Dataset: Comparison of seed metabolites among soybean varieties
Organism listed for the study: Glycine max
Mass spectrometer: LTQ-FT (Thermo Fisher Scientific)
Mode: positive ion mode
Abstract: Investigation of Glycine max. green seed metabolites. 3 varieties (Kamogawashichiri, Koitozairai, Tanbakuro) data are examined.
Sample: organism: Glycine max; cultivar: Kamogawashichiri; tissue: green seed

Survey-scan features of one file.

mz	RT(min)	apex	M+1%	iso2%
389.180	17.97	1.7e4	30	-
406.214	17.97	9.8e3	20	-
1101.698	18.09	1.3e4	-	-
1007.469	18.14	1.3e4	-	-
408.223	18.18	1.6e4	-	-
519.243	18.32	1.1e4	-	-
451.123	18.46	1.7e4	25	-
235.181	18.55	9.2e3	-	-
584.255	18.60	3.4e4	-	-
405.176	18.60	2.0e4	-	-
757.219	18.60	1.3e4	-	-
406.207	18.65	1.7e4	-	-
681.167	18.74	1.0e4	-	-
235.181	18.83	9.6e3	7	-
235.182	19.14	8.9e3	-	-
624.287	19.23	6.8e4	22	-
741.224	19.23	2.8e4	37	-
235.180	19.23	1.0e4	-	-
810.416	19.40	1.6e4	-	-
492.208	19.40	1.1e4	12	-
475.181	19.44	1.0e4	22	-
540.190	19.53	1.1e4	-	-
417.117	19.56	5.1e4	31	-
833.229	19.56	2.5e4	50	-
417.106	19.56	1.2e4	26	-
417.126	19.56	9.6e3	20	-
611.160	19.60	2.7e4	49	-
417.121	19.60	1.9e4	10	-
447.128	19.79	4.6e4	39	-
893.251	19.79	2.1e4	-	-
614.172	19.79	1.6e4	24	-
447.133	19.79	1.4e4	-	-
597.144	19.79	1.4e4	49	-
447.115	19.79	9.6e3	-	-
616.260	19.87	1.9e4	28	-
419.170	19.87	1.1e4	-	-
635.784	20.09	1.5e4	83	-
609.281	20.22	2.6e4	-	-
595.166	20.22	1.3e4	-	-
235.180	20.22	1.2e4	-	-
